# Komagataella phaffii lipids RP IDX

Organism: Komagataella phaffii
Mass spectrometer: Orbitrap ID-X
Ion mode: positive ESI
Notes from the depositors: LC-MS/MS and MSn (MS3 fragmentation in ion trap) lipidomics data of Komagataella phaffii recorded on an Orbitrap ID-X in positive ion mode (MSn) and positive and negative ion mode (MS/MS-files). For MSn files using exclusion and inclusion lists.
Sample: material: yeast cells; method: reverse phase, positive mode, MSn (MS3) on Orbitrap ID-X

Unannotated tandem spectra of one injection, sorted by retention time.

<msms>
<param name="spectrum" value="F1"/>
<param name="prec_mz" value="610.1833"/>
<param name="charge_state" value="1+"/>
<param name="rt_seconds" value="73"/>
<mz>220.9660 257.2170 345.1691 355.1020 371.2510 398.8570 405.7930 419.0730 484.3530 542.8590 581.6490</mz>
<abundance>1186 975 453 9999 1378 1147 959 925 1557 1148 676</abundance>
</msms>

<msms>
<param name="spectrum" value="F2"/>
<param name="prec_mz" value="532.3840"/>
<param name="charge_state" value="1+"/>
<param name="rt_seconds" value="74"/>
<mz>121.0361 133.0491 151.0880 164.8670 174.9820 202.7870 226.8951 242.9680 259.1060 266.1580 277.0700 321.9880 328.7490 396.9710 402.4060 403.0130 403.3530 464.4080 498.2971 515.0131 515.3220 515.6920</mz>
<abundance>581 3877 664 810 865 555 1269 783 430 445 1014 432 540 727 825 1171 3454 1377 762 1210 9999 679</abundance>
</msms>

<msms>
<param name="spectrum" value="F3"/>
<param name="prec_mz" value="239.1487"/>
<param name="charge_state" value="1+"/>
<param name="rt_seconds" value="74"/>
<mz>72.9860 89.0730 105.0320 133.0900 151.0790 163.0390 174.9510 177.0731 180.8010 195.0890</mz>
<abundance>493 9999 629 3237 459 352 423 1088 266 1027</abundance>
</msms>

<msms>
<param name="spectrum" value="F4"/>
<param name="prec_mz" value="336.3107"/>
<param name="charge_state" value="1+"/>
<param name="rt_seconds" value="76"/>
<mz>71.1041 80.9180 89.1030 90.9350 151.0791 180.9290 192.0311 207.0450 224.1771 226.9120 249.9320 319.0880</mz>
<abundance>1110 472 2646 1233 9999 801 659 842 1155 3608 437 444</abundance>
</msms>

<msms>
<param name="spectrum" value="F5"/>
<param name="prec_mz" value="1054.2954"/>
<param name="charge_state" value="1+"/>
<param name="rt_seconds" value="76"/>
<mz>104.0163 120.1506 127.1576 147.0952 147.1012 147.1101 147.1161 166.1148 174.0520 285.9876 288.3149 299.0622 357.1016 501.9396 535.3988 906.8317</mz>
<abundance>2553 3347 2973 5522 5927 9999 7382 4069 4069 4587 5224 7778 5146 4980 4938 5390</abundance>
</msms>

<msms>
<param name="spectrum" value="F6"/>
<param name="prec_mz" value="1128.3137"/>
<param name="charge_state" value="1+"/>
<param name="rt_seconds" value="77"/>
<mz>110.0829 110.9470 128.1401 143.9768 147.1027 147.1087 147.1163 147.1220 156.1250 160.9257 162.0761 239.0941 241.1353 287.2106 288.7360 299.0602 326.2360 355.0701 396.0220 429.0884 453.8622 471.2924 496.1238 968.7758 1126.4595</mz>
<abundance>3310 2817 3579 3974 9848 8163 8983 5546 4687 3703 3855 4692 4379 4414 6430 6840 4895 9999 5322 9643 4897 5175 5258 5209 6118</abundance>
</msms>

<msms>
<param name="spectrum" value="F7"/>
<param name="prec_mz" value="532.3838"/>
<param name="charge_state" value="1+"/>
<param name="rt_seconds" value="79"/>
<mz>84.9100 87.0650 89.0461 133.1041 146.9681 165.1110 192.9501 209.0570 277.0310 303.1600 321.1460 328.8711 332.9360 362.6740 387.3360 396.8960 403.1070 418.8100 452.2420 459.8770 468.0460 471.4361 473.4230 515.0060 515.5190</mz>
<abundance>1257 1273 9999 6462 2539 1500 2859 3302 5566 2404 1008 3373 1075 2194 1298 2264 1521 1135 1989 1918 3347 1456 1036 1696 9695</abundance>
</msms>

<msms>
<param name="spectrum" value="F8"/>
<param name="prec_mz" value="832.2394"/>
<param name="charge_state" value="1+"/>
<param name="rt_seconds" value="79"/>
<mz>90.9170 121.1200 143.8770 149.1810 208.9540 221.1630 239.0860 269.1620 280.9510 284.9350 288.9570 295.1320 299.0830 307.1070 340.3791 341.1970 354.9440 355.2750 414.9280 429.3550 447.1210 460.5380 488.9020 502.8880</mz>
<abundance>550 1376 851 1496 819 4289 980 1146 4548 1038 842 842 1781 685 1444 882 9999 4304 1401 4104 846 1266 1125 973</abundance>
</msms>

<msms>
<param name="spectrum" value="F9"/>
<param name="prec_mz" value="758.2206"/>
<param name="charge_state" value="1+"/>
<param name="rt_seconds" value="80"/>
<mz>167.0360 183.9450 224.9980 245.2120 280.7860 281.1010 298.8940 299.2080 340.9650 341.4020 344.9330 355.1320 355.8850 358.8951 359.6800 363.1940 400.6690 415.0301 428.4580 429.1240 429.4290 455.0440 503.0020 670.4810 738.5530 756.6140</mz>
<abundance>1553 2624 767 2685 1640 2491 9999 5593 2745 1530 1120 5490 1933 8776 848 996 2014 4242 678 2759 841 1331 3108 1327 3862 1379</abundance>
</msms>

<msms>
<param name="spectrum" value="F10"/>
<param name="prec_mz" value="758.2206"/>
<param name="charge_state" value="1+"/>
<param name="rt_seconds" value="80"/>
<mz>221.1781 248.8250 265.1341 281.0811 299.1150 325.0831 326.8841 340.9131 355.0280 355.4050 358.8971 414.9090 415.3170 429.0790 429.4661 498.2780 503.0781 503.5160 525.7790 553.1610 605.2790 607.4600 621.6910 622.8561 639.6540 658.3491 673.5060 689.4800 689.8720 690.5381 693.3591 700.1370 722.6030 731.4820 734.2650 740.8700</mz>
<abundance>635 1190 452 9999 763 518 359 2988 412 320 311 2081 488 3757 464 357 7470 682 356 441 302 635 944 496 359 924 493 563 484 1131 292 308 417 371 610 438</abundance>
</msms>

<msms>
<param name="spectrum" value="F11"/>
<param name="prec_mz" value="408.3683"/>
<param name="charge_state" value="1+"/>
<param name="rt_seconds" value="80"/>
<mz>71.0150 72.9980 80.9411 89.0100 90.9760 97.0000 102.8991 104.9870 133.0120 150.9720 157.0160 162.8090 175.0070 176.9230 178.1260 183.0020 194.8390 195.1680 204.7820 220.9730 233.0280 236.9470 261.1430 300.8640 315.0560 319.3280 322.9770 339.6820 351.2780 363.2141 363.9390 377.0710 390.3501 391.2990 408.3690</mz>
<abundance>410 325 698 3049 1972 431 374 441 980 238 354 618 771 342 330 1249 324 9999 281 260 518 269 449 475 762 233 767 413 333 902 290 433 462 2394 2654</abundance>
</msms>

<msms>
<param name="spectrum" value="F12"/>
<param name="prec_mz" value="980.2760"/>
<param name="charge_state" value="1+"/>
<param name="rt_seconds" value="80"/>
<mz>279.0310 281.0321 295.1640 298.9731 323.0231 325.2070 326.9581 340.9781 355.0351 369.1890 400.9700 429.1060 429.7930 441.4060 503.0450 503.3750 594.3510 709.3990 734.6221 749.8460 755.3630 796.6150 831.6040 835.6221 844.4431 854.4770 859.6120 864.4200 895.5130 922.5850 934.2750 936.5940 957.4390 962.3200 963.2780 963.7470</mz>
<abundance>391 1714 837 517 345 1210 2279 5903 3247 359 674 9999 406 467 3964 497 346 326 425 696 334 668 661 729 491 352 456 676 2350 413 607 1003 421 410 701 470</abundance>
</msms>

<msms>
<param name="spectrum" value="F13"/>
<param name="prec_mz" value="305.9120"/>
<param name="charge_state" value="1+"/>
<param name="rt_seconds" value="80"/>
<mz>59.0650 70.0540 80.8861 83.0040 87.9880 99.0210 113.9420 118.0000 153.0640 154.0730 171.1840 177.2200 178.0281 194.8410 216.9030 221.7810 226.9300 239.1870 260.9250 267.7830 288.2941 289.3030 296.9310</mz>
<abundance>1021 1625 4299 2450 1319 1847 2235 1118 1598 2964 9999 1874 1479 3181 1618 1225 1319 1029 5610 1680 2362 6005 2661</abundance>
</msms>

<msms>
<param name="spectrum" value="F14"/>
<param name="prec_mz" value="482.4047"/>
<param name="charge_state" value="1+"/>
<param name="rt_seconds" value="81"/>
<mz>88.9830 103.1180 133.1400 151.0020 176.9810 195.7950 219.1591 223.8321 225.0410 255.0730 283.2280 366.1850 373.3500 386.6840 390.1760 408.2560 465.4921 465.8900</mz>
<abundance>1896 776 2778 537 1199 433 671 1271 483 511 9999 507 344 543 344 795 2230 821</abundance>
</msms>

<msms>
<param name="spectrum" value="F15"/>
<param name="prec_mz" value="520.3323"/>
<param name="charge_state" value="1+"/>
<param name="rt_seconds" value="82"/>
<mz>73.0891 87.0450 89.0000 101.1270 131.1230 133.1391 170.0170 177.0670 180.7830 187.0390 220.8870 277.2140 282.0490 309.0690 337.0100 399.8050 423.5050 429.1020 495.8710 503.3851</mz>
<abundance>250 1095 3366 250 292 5649 319 3012 302 262 238 380 543 471 263 360 436 280 268 9999</abundance>
</msms>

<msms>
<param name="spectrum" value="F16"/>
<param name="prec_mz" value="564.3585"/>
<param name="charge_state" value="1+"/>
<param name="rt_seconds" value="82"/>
<mz>86.8800 88.9610 104.8770 133.0760 160.9370 175.0321 177.0960 199.1050 203.0160 223.1940 262.7920 264.8500 272.9970 283.2840 306.7760 308.7600 309.2490 317.8900 353.1400 401.2450 405.7461 450.9600 458.2080 497.7860 503.0980 503.7570 546.3151 547.3730 547.7970 548.3120 548.7550</mz>
<abundance>1192 3779 423 9140 292 897 970 510 630 630 502 547 370 878 395 884 809 437 742 564 749 549 391 357 630 438 259 9999 222 532 405</abundance>
</msms>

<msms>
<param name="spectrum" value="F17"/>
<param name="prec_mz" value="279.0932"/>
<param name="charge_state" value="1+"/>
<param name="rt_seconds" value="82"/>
<mz>80.9091 86.0540 103.0130 114.9090 123.0070 139.1621 149.0430 166.9691 171.9270 176.9910 178.9730 188.8911 194.9630 201.2530 207.1010 218.9510 221.0620 223.0411 233.0110 251.1250 261.0620</mz>
<abundance>2917 1337 1800 879 1281 1117 9999 2261 779 2252 2787 1256 5510 1859 1624 5788 1052 5510 4666 6069 2508</abundance>
</msms>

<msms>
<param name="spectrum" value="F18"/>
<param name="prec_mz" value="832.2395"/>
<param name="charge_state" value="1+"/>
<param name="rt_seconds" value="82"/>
<mz>149.0620 239.0760 299.1590 303.2750 340.9410 355.0520 359.0171 371.1250 385.0920 399.0900 414.8760 415.1830 418.9830 429.0370 449.9480 503.2310 537.8950 573.7770 610.6090 634.3730 693.7880 815.2010</mz>
<abundance>403 511 3667 580 845 9999 800 505 355 423 559 3396 1669 1308 334 671 865 596 625 890 846 532</abundance>
</msms>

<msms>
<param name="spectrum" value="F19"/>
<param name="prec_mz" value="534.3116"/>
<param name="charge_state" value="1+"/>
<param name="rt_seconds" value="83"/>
<mz>72.8960 87.0720 89.0510 112.9980 133.1520 133.8360 147.1080 175.1560 177.0330 191.2300 213.9060 219.1210 269.0800 283.1980 297.1610 301.6780 305.1520 322.3300 334.2991 343.9220 349.2480 351.1910 353.1380 377.7501 379.9440 418.0410 429.4290 439.0030 440.8940 488.6810 517.1740 518.0331</mz>
<abundance>1213 4977 4690 2836 9999 1625 2863 5473 6306 2293 2469 1605 1386 7962 1286 1669 1488 1451 1135 2153 987 1096 1558 2062 1708 1749 1184 1640 897 1009 7431 1718</abundance>
</msms>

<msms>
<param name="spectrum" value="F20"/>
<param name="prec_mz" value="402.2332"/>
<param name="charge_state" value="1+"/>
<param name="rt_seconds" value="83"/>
<mz>87.0030 89.0281 103.0540 113.0460 131.1190 133.0820 147.1050 151.1811 172.9210 175.1250 177.1610 191.0580 195.1510 216.9230 219.0820 235.1281 237.0900 239.1010 245.1751 250.8670 260.8400 261.2131 263.1920 278.1810 278.9740 281.1671 283.2110 307.1541 327.1640 342.2340 349.1960 357.2470 367.1060 385.0871 385.3980 385.8071</mz>
<abundance>9999 3972 2544 827 2885 5903 1311 359 276 7778 680 275 2978 321 5029 896 519 4421 641 332 255 527 2219 253 314 459 1827 929 295 293 380 485 481 1749 1722 383</abundance>
</msms>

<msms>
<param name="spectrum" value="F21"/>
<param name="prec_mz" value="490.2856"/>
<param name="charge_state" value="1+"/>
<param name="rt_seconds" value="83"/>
<mz>73.0401 86.9541 89.0600 102.9370 113.1110 117.0460 131.0711 133.1080 150.9540 171.0040 173.1020 175.0810 177.0090 195.1191 217.0090 218.9601 221.2180 235.0780 239.0330 263.1151 264.8550 279.2210 283.1000 296.2840 305.3460 307.2340 327.1250 347.3970 351.3020 367.2371 371.1701 385.3430 394.3451 415.1900 455.2121 473.2560</mz>
<abundance>2494 9999 8183 1711 523 680 1949 5327 516 571 897 5961 3393 867 945 3347 1594 934 745 1380 696 1084 2573 474 566 652 2180 840 1271 623 1212 1267 1128 607 943 6489</abundance>
</msms>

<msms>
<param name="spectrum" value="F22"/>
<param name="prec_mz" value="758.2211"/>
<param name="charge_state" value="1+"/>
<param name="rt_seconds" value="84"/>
<mz>248.9381 250.7871 265.0380 266.7340 281.1090 300.2350 307.8851 324.8971 326.9880 341.0230 355.0290 415.1100 429.0660 435.0560 485.8130 502.4380 503.1060 509.2700 547.4871 621.7300 622.7970 631.7820 668.4940 682.2810 683.5340 689.5990 690.5310 690.9580 695.4750 697.8301 711.9980 721.5600 723.4091 723.7330 734.8010 741.4330</mz>
<abundance>538 235 537 266 9999 397 266 223 543 2715 796 2440 3274 243 408 388 6650 248 481 561 286 451 265 323 238 334 302 333 227 236 691 361 691 554 304 535</abundance>
</msms>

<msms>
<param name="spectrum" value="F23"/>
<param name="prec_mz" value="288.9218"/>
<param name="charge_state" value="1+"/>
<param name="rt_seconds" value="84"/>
<mz>84.9990 87.8720 90.8921 95.0120 107.0010 109.0431 126.9750 139.0730 142.0680 155.1021 156.9670 171.0720 171.8270 175.0860 187.0730 191.0160 199.0670 215.1940 217.2690 220.8721 222.0200 227.2430 230.9471 242.8530 244.9541 271.2230 272.1210</mz>
<abundance>458 404 6720 356 364 509 735 329 2862 400 460 6610 819 497 392 888 409 357 858 9999 349 374 834 871 994 2496 341</abundance>
</msms>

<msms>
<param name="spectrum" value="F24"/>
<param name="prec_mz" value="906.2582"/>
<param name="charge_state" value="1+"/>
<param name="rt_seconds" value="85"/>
<mz>281.0660 294.9990 303.9701 325.0001 325.8710 326.9460 340.9630 355.1290 355.6680 359.0920 369.2020 393.1920 429.0880 442.2200 463.9041 526.6740 603.4380 656.0660 692.4160 736.5230 754.1090 769.8160 770.2700 771.4200 773.3120 800.4070 803.4940 806.9340 808.8901 837.1060 849.5880 851.5300 859.8530 860.6170 882.8180 888.5201</mz>
<abundance>1283 394 366 2944 460 411 3747 6679 639 370 379 342 9999 418 427 533 458 764 400 727 479 719 491 353 543 545 357 707 341 441 573 614 1367 479 762 1360</abundance>
</msms>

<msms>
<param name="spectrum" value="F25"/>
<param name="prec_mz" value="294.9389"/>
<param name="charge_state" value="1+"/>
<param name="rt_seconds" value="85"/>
<mz>70.9850 84.9340 90.9910 100.9650 105.0971 119.0600 135.8780 139.9470 141.1750 145.0601 149.0590 153.1711 158.9111 163.0170 171.0930 174.9420 179.9130 211.1350 231.0730 248.9460 253.2090 259.0480 267.0470 268.7360 277.1480 278.0851</mz>
<abundance>562 411 9999 1054 469 414 824 394 424 2047 477 807 4829 354 1300 657 443 558 284 336 363 1108 826 413 1284 840</abundance>
</msms>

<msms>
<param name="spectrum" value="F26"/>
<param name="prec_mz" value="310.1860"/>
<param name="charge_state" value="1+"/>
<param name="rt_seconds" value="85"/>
<mz>59.8900 86.9250 88.9710 91.0200 116.1460 119.0730 132.9000 142.9971 151.8580 174.0041 177.1541 194.0550 203.9891 220.1430 225.1350 230.8240 239.1651 247.1691 263.9260 274.8530 275.1960 282.1440 293.1820</mz>
<abundance>986 2513 2950 1395 549 1244 863 3423 663 9999 2135 1005 2532 1711 844 907 2142 1136 1495 2311 3292 5989 1551</abundance>
</msms>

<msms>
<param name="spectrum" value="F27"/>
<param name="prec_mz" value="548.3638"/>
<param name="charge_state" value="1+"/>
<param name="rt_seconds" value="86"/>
<mz>73.0000 89.1180 131.0910 133.0720 140.8961 147.1160 175.0360 177.0900 191.1201 220.9531 235.1501 248.8120 250.3061 275.2580 276.0001 277.0000 282.9960 283.3360 302.8850 327.3950 328.6920 337.2050 343.7180 367.4470 396.3230 397.3910 411.8820 420.2940 433.1530 474.4211 480.0770 503.8090 513.2700 531.4320 532.4280 544.7930</mz>
<abundance>800 6518 2671 9999 582 1603 1569 4039 1489 634 816 660 770 632 1207 987 803 1075 741 880 828 1155 1154 765 1210 615 1160 621 565 895 608 768 879 5187 648 683</abundance>
</msms>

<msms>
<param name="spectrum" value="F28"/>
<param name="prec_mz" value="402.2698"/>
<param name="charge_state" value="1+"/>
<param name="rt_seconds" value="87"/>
<mz>86.9930 89.1040 107.1100 117.1210 130.0031 131.0571 133.0690 147.0240 150.9730 175.0340 177.1790 191.0910 195.0390 199.0950 219.1530 220.9540 221.2730 235.0070 236.2340 239.1880 258.8670 263.0060 283.2150 287.2530 303.1370 307.1520 323.2070 349.1790 367.2290 385.2550 402.2671</mz>
<abundance>6650 7114 217 253 586 2971 8534 4155 446 3654 3120 958 892 243 3540 330 331 217 203 3188 204 326 1075 433 208 1518 255 347 680 9999 5732</abundance>
</msms>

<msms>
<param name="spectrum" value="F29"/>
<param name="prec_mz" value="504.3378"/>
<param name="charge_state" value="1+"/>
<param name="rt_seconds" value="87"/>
<mz>69.9880 72.9821 87.0140 89.0561 91.0060 103.0300 117.1351 128.8700 133.1600 147.0290 175.1170 177.0931 188.9040 209.1371 227.0181 247.2650 250.2840 265.0730 275.1140 305.0170 310.9651 322.7860 327.2810 338.8380 352.0891 365.2470 391.3760 400.9940 412.0670 429.5081 444.3150 458.9170 459.7200 469.3511 486.8190 487.1880</mz>
<abundance>1192 1911 2947 5433 1171 3891 2110 1351 9999 1445 3795 7162 1358 2456 1517 2454 1261 1695 1065 1137 1768 945 976 1663 1016 1055 1042 1006 1152 1753 1601 1041 1102 1262 944 6487</abundance>
</msms>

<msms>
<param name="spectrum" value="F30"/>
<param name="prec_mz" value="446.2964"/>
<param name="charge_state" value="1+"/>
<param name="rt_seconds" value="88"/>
<mz>87.0760 89.0090 95.0690 103.0240 114.9210 131.1300 133.1360 145.0911 147.0070 159.1191 173.9601 175.0060 177.0840 191.0480 194.9030 203.0100 221.1790 231.1360 235.2140 242.9380 246.8760 263.2110 267.2081 282.1930 283.1031 307.1410 339.1320 341.3360 351.1440 361.3390 367.3080 380.9830 386.4020 392.2100 393.2730 429.2621</mz>
<abundance>4582 8718 896 4191 510 1987 9999 481 3133 1019 546 3076 1801 1046 571 868 983 557 1766 809 564 507 1097 789 2016 930 827 1089 1017 662 538 562 485 643 514 9346</abundance>
</msms>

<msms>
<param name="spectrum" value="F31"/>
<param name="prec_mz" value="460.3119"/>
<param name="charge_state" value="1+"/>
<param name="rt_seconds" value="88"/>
<mz>87.0290 89.0280 102.9560 115.0150 133.0840 158.9990 174.9730 177.1170 191.1860 205.0730 207.2160 217.1870 221.0541 235.0540 246.8150 253.2920 272.2171 279.1670 283.1591 293.3180 301.0951 305.2830 308.9080 323.3570 327.2001 344.7530 351.2830 361.1010 364.9471 381.8540 387.2730 407.1510 415.2520 443.1050 443.4471 443.8180</mz>
<abundance>2337 9772 1100 614 9999 2035 1846 4844 1350 853 1432 721 1528 673 766 2018 934 1531 776 1823 2309 1704 651 1000 1401 726 1119 1360 1009 729 817 744 1860 3721 6229 839</abundance>
</msms>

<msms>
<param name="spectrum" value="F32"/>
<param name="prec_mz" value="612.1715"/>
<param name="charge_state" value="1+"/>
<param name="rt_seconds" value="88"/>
<mz>97.0600 130.1530 149.1060 193.0360 211.0751 223.0780 225.1320 237.1060 260.7701 299.0440 357.0870 358.9160 385.0901 385.9490 429.0960 475.9360 533.1190 577.1730 577.7181 578.3821 587.5390 595.1440</mz>
<abundance>204 276 1290 5673 458 453 287 3371 205 324 662 233 4731 310 2639 267 321 9999 399 925 221 282</abundance>
</msms>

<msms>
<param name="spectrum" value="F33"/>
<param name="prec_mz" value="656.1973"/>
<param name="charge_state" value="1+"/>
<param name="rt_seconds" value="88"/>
<mz>148.9920 192.9880 215.1540 237.0110 238.0411 240.0130 245.1460 246.9980 270.8560 385.0790 428.1530 429.1580 461.9820 469.5300 473.3011 494.2150 519.7400 558.3830 577.1100 577.4510 620.7440 621.2601 639.3790</mz>
<abundance>443 2859 817 8710 673 947 637 845 523 751 829 9516 712 1209 1383 785 574 519 9164 2362 1232 9999 696</abundance>
</msms>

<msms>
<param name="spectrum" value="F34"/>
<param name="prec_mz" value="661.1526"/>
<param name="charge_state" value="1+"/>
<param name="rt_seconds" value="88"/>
<mz>117.0271 195.1660 237.0960 252.8650 261.1390 294.0510 385.0770 389.1580 398.8640 445.8790 449.0710 505.9740 510.8920 515.2530 593.2350 644.2410</mz>
<abundance>3666 3344 9999 3013 2044 2181 3980 2329 1524 2854 4290 3489 1991 1874 5111 1788</abundance>
</msms>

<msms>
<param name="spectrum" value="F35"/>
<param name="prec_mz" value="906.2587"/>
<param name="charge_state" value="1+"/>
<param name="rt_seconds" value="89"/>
<mz>105.0210 184.0851 215.1090 220.9901 224.9990 238.8080 280.9890 285.0380 298.9010 324.9850 341.0491 355.0721 355.9230 358.9301 359.3900 429.0911 430.0221 474.7800 482.7510 489.1150 520.4600 540.0820 544.1270 564.8110 571.7940 577.1481 618.0430 633.9670 669.5380 670.5110 691.6600 744.3450 788.4850 860.6260 872.6851 888.3220</mz>
<abundance>714 8246 822 4022 1604 934 6230 3786 1843 824 1958 9999 688 1782 1647 9083 2105 699 955 1011 1477 1227 1076 684 959 1777 864 1032 621 1370 895 846 2158 1060 1347 1726</abundance>
</msms>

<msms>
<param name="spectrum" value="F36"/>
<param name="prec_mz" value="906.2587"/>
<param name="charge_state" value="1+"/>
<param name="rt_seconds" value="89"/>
<mz>280.9920 340.7090 341.0920 347.0730 351.4191 355.0681 359.1310 415.0011 429.1910 493.5330 494.9380 564.5300 580.3980 624.4630 653.1350 723.1740 756.5070 766.5200 777.9480 781.9020 782.4810 783.6510 791.9360 800.5491 814.0771 820.9680 833.4930 838.0430 838.5910 849.8931 859.7711 870.6990 872.1230 873.0950 888.5530 889.7290</mz>
<abundance>1698 771 8139 641 620 6235 806 696 9999 1049 659 752 905 947 892 730 699 681 652 1042 614 630 662 766 627 692 1412 1257 751 691 788 1056 755 1225 1675 1151</abundance>
</msms>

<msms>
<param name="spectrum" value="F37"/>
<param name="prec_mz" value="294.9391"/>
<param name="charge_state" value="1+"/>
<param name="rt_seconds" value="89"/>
<mz>58.9790 82.9940 88.9490 90.9881 99.0310 101.0690 103.1250 107.0510 118.0570 127.1701 133.0291 138.0720 144.8680 151.0710 158.9891 161.0890 164.8820 171.1160 172.0190 175.0810 177.0600 189.1770 215.8690 219.1160 225.0730 234.1091 234.9940 249.2430 259.0730 267.0180 277.0200</mz>
<abundance>2709 999 3234 9999 2349 2110 3983 732 598 779 1386 776 1367 894 4140 1145 952 824 1369 571 1042 923 1500 1023 511 2904 492 694 1943 1451 1527</abundance>
</msms>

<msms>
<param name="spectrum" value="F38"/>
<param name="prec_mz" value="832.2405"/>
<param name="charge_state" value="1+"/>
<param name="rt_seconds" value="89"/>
<mz>115.0050 131.0820 133.1651 149.0411 159.0740 183.8811 185.0660 215.1070 216.9651 225.0640 234.9090 280.9200 284.7570 285.1980 299.0250 299.7490 303.0620 355.0581 358.8750 377.9440 391.2110 414.8010 489.1920 545.7070 553.3680 559.9990 577.0630 597.6821 619.5760 621.3051 787.5781 814.3701</mz>
<abundance>1113 534 696 1929 622 1490 796 2398 1767 901 719 965 737 2126 3039 703 611 9999 1725 576 1405 920 879 942 1031 747 2368 1326 1354 1239 549 1373</abundance>
</msms>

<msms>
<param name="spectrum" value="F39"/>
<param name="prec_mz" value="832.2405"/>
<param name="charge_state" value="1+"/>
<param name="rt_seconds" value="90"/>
<mz>251.0010 267.0710 280.8771 281.2330 284.8360 325.1840 341.0550 355.0850 415.1591 429.0920 477.2231 478.2270 503.0580 503.4021 571.0570 596.9650 650.0710 699.2430 705.7430 723.9130 753.4130 763.4920 763.9221 764.2550 773.5970 776.7571 779.5600 785.9700 786.4770 787.0120 788.0511 797.3491 798.4430 809.0300 814.6940 815.4581</mz>
<abundance>1247 2210 2014 1420 556 1002 434 9999 1496 1072 384 471 1667 420 383 460 479 421 417 592 492 414 904 819 648 430 999 979 603 600 688 3264 656 928 554 3589</abundance>
</msms>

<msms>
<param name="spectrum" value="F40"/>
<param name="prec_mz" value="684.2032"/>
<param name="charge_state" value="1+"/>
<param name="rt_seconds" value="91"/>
<mz>97.1320 215.1020 221.1311 225.0280 227.0180 239.0140 285.0220 296.1500 340.8370 341.2710 344.0830 355.0110 359.0560 365.7700 369.4530 375.7110 381.8630 385.1160 412.4210 418.8201 427.0961 429.1350 434.3180 457.0810 467.2981 475.0670 488.9380 502.8050 534.6640 541.4950 581.6190 605.5830 623.1130 630.5980 649.1350 667.3160</mz>
<abundance>721 2164 4106 2676 1289 1660 597 1038 2722 1600 1056 6489 4765 536 586 579 918 610 539 820 541 9999 742 656 660 915 1003 821 644 725 570 633 596 594 1218 1089</abundance>
</msms>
